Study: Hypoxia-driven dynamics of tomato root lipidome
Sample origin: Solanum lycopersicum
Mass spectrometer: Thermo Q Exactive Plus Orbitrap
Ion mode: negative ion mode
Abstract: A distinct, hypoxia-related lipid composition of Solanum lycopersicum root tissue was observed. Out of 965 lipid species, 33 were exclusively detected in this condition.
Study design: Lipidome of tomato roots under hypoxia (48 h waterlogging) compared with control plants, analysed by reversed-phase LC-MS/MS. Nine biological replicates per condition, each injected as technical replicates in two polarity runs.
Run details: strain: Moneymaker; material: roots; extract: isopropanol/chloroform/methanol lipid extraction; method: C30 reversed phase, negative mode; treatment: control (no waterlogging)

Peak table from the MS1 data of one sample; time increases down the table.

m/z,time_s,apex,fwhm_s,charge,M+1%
129.878,1214,8.2e4,16,-,-
162.887,1214,8.1e4,10,-,-
629.127,1214,7.3e4,30,1,66
146.897,1214,6.3e4,11,-,-
115.916,1214,6.2e4,11,-,-
165.836,1214,6.0e4,13,-,-
116.886,1214,5.9e4,103,-,-
584.139,1214,5.7e4,100,-,-
314.766,1214,5.4e4,14,-,-
216.879,1216,4.4e5,48,-,-
136.890,1216,3.4e5,13,-,-
224.880,1216,3.3e5,47,-,-
218.877,1216,3.2e5,18,-,-
221.878,1216,2.9e5,51,-,-
259.901,1216,2.7e5,11,-,-
332.827,1216,2.7e5,18,-,-
188.887,1216,2.4e5,18,-,-
184.889,1216,2.1e5,35,1,21
251.885,1216,1.8e5,11,-,-
241.856,1216,1.7e5,10,-,-
334.855,1216,1.7e5,14,-,-
322.798,1216,1.7e5,31,-,-
212.849,1216,1.6e5,13,-,-
333.856,1216,1.5e5,14,-,-
280.898,1216,1.4e5,10,-,-
319.873,1216,1.4e5,10,-,-
256.906,1216,1.3e5,11,-,-
324.795,1216,1.3e5,11,-,-
192.890,1216,1.2e5,39,-,-
170.832,1216,1.2e5,10,-,-
243.853,1216,1.2e5,6,-,-
189.888,1216,1.2e5,69,-,-
173.868,1216,1.2e5,11,-,-
340.860,1216,1.2e5,13,-,-
209.849,1216,1.1e5,14,-,-
196.878,1216,1.1e5,10,-,-
335.856,1216,1.1e5,16,-,-
329.902,1216,9.8e4,13,-,-
168.835,1216,9.6e4,8,-,-
294.950,1216,9.4e4,13,-,-
526.332,1216,9.3e4,10,-,-
248.849,1216,8.8e4,6,-,-
194.878,1216,8.5e4,10,-,-
481.335,1216,7.9e4,8,1,49
137.891,1216,7.8e4,10,-,-
208.848,1216,7.8e4,14,-,-
334.824,1216,7.8e4,37,-,-
194.883,1216,7.6e4,14,-,-
246.852,1216,7.4e4,8,-,-
131.875,1216,7.3e4,11,-,-
214.851,1216,7.1e4,11,-,-
132.899,1216,6.9e4,11,-,-
312.769,1216,6.8e4,10,-,-
172.829,1216,6.3e4,8,-,-
214.846,1216,6.2e4,11,-,-
527.336,1216,6.2e4,8,-,-
164.888,1216,6.1e4,11,-,-
333.825,1216,6.1e4,11,-,-
190.879,1216,5.8e4,8,-,-
154.973,1216,5.5e4,10,-,-
397.889,1216,5.5e4,8,-,-
190.859,1216,5.4e4,11,-,-
150.888,1216,5.4e4,11,-,-
183.897,1217,1.6e5,16,-,-
330.857,1217,1.2e5,16,-,-
331.829,1217,1.0e5,14,-,-
100.945,1217,9.3e4,51,-,-
260.899,1217,7.9e4,13,-,-
175.865,1217,7.1e4,11,-,-
274.896,1217,6.9e4,10,-,-
124.990,1217,6.8e4,72,-,-
490.786,1217,5.5e4,16,-,-
261.914,1219,1.8e5,58,-,-
156.894,1219,1.7e5,205,-,-
158.892,1219,9.5e4,16,-,-
211.850,1219,5.7e4,16,-,-
113.023,1221,3.0e5,11,-,-
712.610,1222,1.2e5,18,1,64
127.039,1227,1.3e5,24,-,-
856.608,1227,1.0e5,16,-,-
543.478,1229,1.1e5,13,1,46
842.670,1229,9.6e4,16,-,-
960.707,1230,1.0e5,11,1,68
672.570,1230,9.0e4,10,1,30
782.524,1230,8.9e4,10,1,47
699.590,1230,8.8e4,10,-,-
794.582,1230,6.0e4,8,-,-
116.968,1230,5.7e4,45,-,-
882.623,1232,5.8e4,8,-,-
158.983,1234,7.3e4,10,-,-
868.608,1235,3.9e5,13,1,52
407.169,1235,1.3e5,69,1,23
483.196,1235,8.9e4,21,1,35
437.206,1237,2.8e5,108,1,26
956.665,1237,1.5e5,18,1,54
768.598,1237,1.1e5,10,1,46
115.879,1237,8.9e4,31,-,-
700.610,1237,8.4e4,6,-,-
814.587,1237,7.1e4,8,-,-
878.650,1237,7.0e4,16,-,-
843.675,1237,6.2e4,14,-,-
159.978,1238,4.9e5,244,-,-
737.594,1238,3.0e5,10,1,46
112.980,1238,2.3e5,26,-,-
783.600,1238,1.7e5,10,1,48
112.998,1238,8.7e4,23,-,-
115.924,1238,8.7e4,21,-,-
158.990,1238,7.0e4,19,-,-
160.973,1240,4.4e5,243,-,-
879.635,1240,1.9e5,8,1,64
160.978,1240,1.7e5,241,-,-
115.915,1240,1.0e5,29,-,-
239.060,1240,9.1e4,10,-,-
165.040,1240,9.0e4,8,-,-
313.079,1240,6.6e4,8,-,-
216.853,1242,3.8e5,6,-,-
115.960,1242,1.1e5,10,-,-
158.967,1242,9.3e4,26,-,-
159.039,1242,8.2e4,13,-,-
116.968,1242,6.2e4,13,-,-
763.609,1243,1.2e5,11,-,-
809.615,1243,7.4e4,10,-,-
112.987,1245,2.3e5,104,-,-
898.654,1245,1.2e5,13,1,65
870.623,1246,4.9e5,11,1,55
780.597,1246,2.8e5,11,1,49
712.610,1246,2.4e5,11,1,48
146.922,1246,2.4e5,39,-,-
826.588,1246,1.8e5,10,1,72
853.619,1246,1.0e5,10,-,-
158.982,1246,7.5e4,11,-,-
158.910,1246,7.2e4,16,-,-
113.024,1248,1.4e5,11,-,-
333.856,1248,8.0e4,16,-,-
115.961,1248,6.0e4,6,-,-
162.892,1250,2.7e5,238,-,-
112.945,1250,2.2e5,27,-,-
160.892,1250,1.9e5,204,-,-
115.915,1250,7.5e4,6,-,-
322.798,1250,5.8e4,14,-,-
158.892,1251,1.0e5,14,-,-
112.998,1251,9.1e4,29,-,-
115.916,1251,6.9e4,6,-,-
180.883,1251,6.4e4,35,-,-
334.824,1251,6.0e4,10,-,-
196.854,1251,5.9e4,14,-,-
112.980,1253,2.3e5,26,-,-
332.826,1253,1.3e5,42,-,-
112.997,1253,1.0e5,11,-,-
810.601,1254,1.0e5,10,1,54
113.023,1256,3.0e5,11,-,-
551.199,1258,4.7e5,22,1,25
763.609,1258,1.2e5,10,-,-
146.922,1259,2.9e5,26,-,-
248.960,1259,1.9e5,22,-,-
112.992,1259,5.7e4,32,-,-
840.612,1262,8.4e4,10,1,49
299.919,1262,8.0e4,51,-,-
789.626,1262,5.4e4,8,-,-
527.447,1264,2.7e5,10,1,42
867.635,1264,1.3e5,11,1,53
200.884,1264,5.9e4,58,-,-
206.883,1266,9.4e4,98,-,-
111.007,1266,8.0e4,121,-,-
872.683,1267,3.3e5,10,1,65
251.885,1267,7.0e4,26,-,-
204.882,1267,6.1e4,83,-,-
798.602,1269,8.1e4,13,1,57
159.041,1269,6.3e4,40,-,-
854.628,1269,5.9e4,6,-,-
705.577,1270,1.1e5,10,-,-
334.855,1270,8.8e4,24,-,-
160.917,1272,4.5e5,8,-,-
130.928,1272,3.6e5,16,-,-
136.890,1272,3.4e5,8,-,-
259.901,1272,3.4e5,6,-,-
213.910,1272,3.3e5,16,-,-
201.858,1272,2.3e5,6,-,-
118.935,1272,2.3e5,26,-,-
217.853,1272,2.2e5,5,-,-
637.589,1272,2.2e5,10,1,42
134.921,1272,1.9e5,26,-,-
157.900,1272,1.9e5,10,-,-
583.136,1272,1.6e5,68,-,-
336.856,1272,1.5e5,22,-,-
199.850,1272,1.4e5,11,-,-
135.894,1272,1.3e5,10,-,-
256.906,1272,1.2e5,6,-,-
274.896,1272,9.5e4,6,-,-
198.864,1272,9.3e4,6,-,-
257.908,1272,8.8e4,16,-,-
333.856,1272,8.6e4,27,-,-
158.910,1272,8.2e4,27,-,-
751.566,1272,7.8e4,8,1,59
260.899,1272,7.6e4,5,-,-
146.938,1272,7.2e4,29,-,-
338.858,1272,7.0e4,16,-,-
214.909,1272,6.2e4,23,-,-
335.856,1272,5.6e4,24,-,-
242.906,1272,5.5e4,14,-,-
902.694,1274,5.0e5,13,1,63
131.914,1274,2.0e5,27,1,14
176.912,1274,1.2e5,13,-,-
115.916,1274,1.1e5,24,-,-
696.615,1275,2.7e5,10,1,41
764.602,1275,2.6e5,10,1,39
824.619,1277,8.0e4,10,1,77
679.567,1277,7.2e4,10,-,-
128.927,1279,1.3e5,26,-,-
112.998,1279,1.1e5,21,-,-
330.857,1279,6.5e4,24,-,-
112.980,1280,2.3e5,32,-,-
130.928,1280,2.2e5,15,-,-
158.967,1280,8.2e4,34,-,-
116.969,1280,5.6e4,32,-,-
158.892,1282,9.3e4,27,-,-
115.878,1283,7.7e4,10,-,-
158.908,1283,6.9e4,21,-,-
794.613,1283,5.4e4,13,-,-
974.722,1285,1.3e5,10,1,56
161.893,1285,1.1e5,23,-,-
115.916,1285,7.4e4,8,-,-
984.645,1287,1.8e5,8,1,61
938.655,1287,1.8e5,10,1,50
158.982,1287,7.6e4,14,-,-
158.892,1287,7.2e4,11,-,-
860.639,1288,6.7e4,8,1,51
146.922,1290,2.8e5,37,-,-
752.602,1290,1.8e5,11,1,48
684.615,1291,3.4e5,10,1,42
947.532,1293,1.1e5,11,1,48
113.024,1295,1.5e5,11,-,-
112.998,1296,9.9e4,26,-,-
896.638,1298,1.5e5,10,1,42
173.925,1298,1.1e5,45,-,-
112.980,1299,2.3e5,13,-,-
158.892,1299,1.0e5,13,-,-
810.592,1301,5.1e5,10,1,53
130.928,1303,2.0e5,19,-,-
900.670,1303,1.1e5,11,1,83
133.922,1304,4.3e5,21,-,-
176.912,1304,1.1e5,14,-,-
336.856,1304,1.0e5,29,-,-
334.855,1304,7.3e4,27,-,-
115.880,1304,7.0e4,10,-,-
212.849,1304,6.8e4,34,-,-
334.824,1304,5.5e4,19,-,-
112.980,1306,2.4e5,18,-,-
322.798,1306,8.5e4,13,-,-
333.856,1306,7.7e4,31,-,-
329.902,1306,7.0e4,15,-,-
343.852,1306,6.9e4,39,-,-
330.857,1306,6.9e4,29,-,-
331.829,1306,5.5e4,16,-,-
332.827,1307,1.4e5,23,-,-
902.694,1307,1.4e5,15,1,72
251.885,1307,8.5e4,23,-,-
303.898,1307,7.3e4,24,-,-
113.023,1309,3.0e5,11,-,-
236.930,1309,7.1e4,34,-,-
159.039,1309,6.4e4,13,-,-
115.916,1309,6.4e4,10,-,-
884.639,1311,3.4e5,8,1,51
912.670,1311,2.8e5,11,1,61
146.922,1311,2.5e5,16,-,-
160.934,1311,8.7e4,31,-,-
112.944,1312,1.8e5,21,-,-
188.887,1312,1.3e5,34,-,-
233.930,1312,6.8e4,267,-,-
127.039,1314,1.5e5,83,-,-
209.849,1315,6.1e4,26,-,-
840.603,1317,5.4e5,13,1,65
680.618,1317,1.5e5,10,1,39
716.597,1317,1.2e5,6,1,28
165.040,1317,6.6e4,8,-,-
743.616,1317,6.2e4,11,-,-
239.060,1317,6.0e4,10,-,-
118.923,1319,5.6e5,27,-,-
117.918,1319,5.5e5,32,-,-
100.925,1319,4.7e5,32,1,6
160.917,1319,4.1e5,8,-,-
217.853,1319,3.5e5,6,-,-
259.901,1319,2.9e5,6,-,-
130.928,1319,2.8e5,11,-,-
136.890,1319,2.7e5,10,1,9
102.931,1319,1.6e5,29,-,-
201.858,1319,1.6e5,8,-,-
157.900,1319,1.4e5,6,-,-
115.915,1319,1.4e5,24,-,-
115.879,1319,1.3e5,13,-,-
256.906,1319,1.2e5,8,-,-
115.960,1319,1.1e5,24,-,-
135.894,1319,9.3e4,10,-,-
116.931,1319,8.9e4,27,-,-
116.887,1319,8.7e4,13,-,-
199.850,1319,8.5e4,29,-,-
116.969,1319,7.6e4,10,-,-
198.864,1319,7.4e4,8,-,-
116.923,1319,6.4e4,27,-,-
826.551,1319,6.4e4,6,-,-
115.925,1319,5.4e4,8,-,-
159.040,1320,6.7e4,14,-,-
112.980,1322,2.3e5,52,-,-
112.997,1323,8.8e4,8,-,-
854.629,1325,1.3e5,11,-,-
341.240,1327,6.2e4,52,-,-
881.651,1328,5.5e5,10,1,64
146.922,1328,2.7e5,52,-,-
884.684,1328,2.1e5,10,1,62
843.635,1328,1.0e5,9,-,-
112.997,1331,8.5e4,10,-,-
844.639,1332,5.8e4,9,-,-
673.614,1334,8.3e4,8,1,42
117.918,1335,3.3e5,10,-,-
113.024,1335,2.7e5,11,-,-
855.635,1335,2.1e5,9,1,51
698.630,1335,1.5e5,8,1,56
127.039,1335,1.3e5,25,-,-
868.644,1335,5.8e4,7,1,67
121.028,1337,3.2e5,36,1,11
766.618,1337,1.0e5,10,-,-
158.982,1337,6.8e4,14,-,-
751.609,1337,6.4e4,8,-,-
336.856,1338,9.4e4,23,-,-
158.892,1338,9.3e4,13,-,-
290.866,1338,7.7e4,21,-,-
115.915,1338,7.5e4,33,-,-
158.968,1338,7.3e4,19,-,-
115.961,1338,5.5e4,11,-,-
597.189,1340,3.8e5,47,1,44
118.923,1340,3.6e5,21,-,-
112.946,1340,2.2e5,10,-,-
334.855,1340,8.6e4,19,-,-
186.887,1340,8.0e4,24,-,-
322.798,1340,6.1e4,18,-,-
287.866,1340,5.4e4,19,-,-
644.181,1342,1.2e5,39,-,-
183.897,1342,8.3e4,26,-,-
158.969,1342,6.3e4,26,-,-
330.857,1342,5.8e4,21,-,-
332.827,1343,9.2e4,18,-,-
859.691,1343,5.7e4,8,-,-
113.023,1345,3.1e5,13,-,-
437.206,1345,3.0e5,19,1,27
778.618,1345,1.4e5,10,1,52
710.631,1345,1.3e5,10,1,52
158.892,1345,7.7e4,35,-,-
199.850,1345,5.4e4,19,-,-
571.510,1347,3.4e5,13,1,51
112.945,1347,2.0e5,14,-,-
583.136,1347,1.3e5,16,1,29
202.939,1347,6.9e4,25,-,-
288.865,1347,5.4e4,36,-,-
483.196,1348,6.5e4,18,-,-
113.925,1350,5.2e5,18,-,-
808.629,1350,1.5e5,19,1,52
854.619,1351,1.1e5,18,-,-
888.670,1351,1.0e5,10,1,39
843.636,1355,4.1e5,10,1,51
976.737,1358,1.9e5,11,1,59
740.641,1359,1.8e5,18,1,49
112.998,1359,9.3e4,35,-,-
961.546,1359,6.4e4,10,-,-
113.023,1361,2.6e5,10,-,-
698.631,1361,1.0e5,10,1,40
160.917,1363,3.8e5,22,-,-
217.853,1363,2.6e5,10,-,-
259.901,1363,2.5e5,10,-,-
131.914,1363,2.4e5,26,-,-
102.931,1363,1.7e5,26,-,-
201.858,1363,1.7e5,13,-,-
157.900,1363,1.5e5,26,-,-
115.923,1363,1.4e5,13,-,-
353.212,1363,1.3e5,301,-,-
158.967,1363,1.1e5,13,-,-
333.856,1363,9.7e4,26,-,-
116.968,1363,8.8e4,10,-,-
116.931,1363,8.1e4,14,-,-
144.928,1363,7.6e4,29,-,-
144.979,1363,7.0e4,8,-,-
159.982,1363,6.6e4,18,-,-
335.856,1363,6.4e4,10,-,-
115.925,1363,6.2e4,29,-,-
102.936,1363,5.5e4,22,-,-
213.910,1364,2.8e5,11,-,-
112.980,1364,2.6e5,29,-,-
228.905,1364,1.9e5,11,-,-
118.935,1364,1.8e5,13,-,-
115.915,1364,1.6e5,11,-,-
115.960,1364,1.4e5,18,-,-
160.990,1364,1.2e5,11,-,-
303.898,1364,9.8e4,14,-,-
334.855,1364,9.6e4,8,-,-
340.860,1364,7.8e4,11,-,-
257.908,1364,5.8e4,10,-,-
117.918,1366,5.6e5,26,-,-
916.710,1366,2.2e5,14,-,-
765.625,1366,2.1e5,10,1,52
811.631,1366,1.6e5,10,-,-
199.850,1366,1.4e5,8,-,-
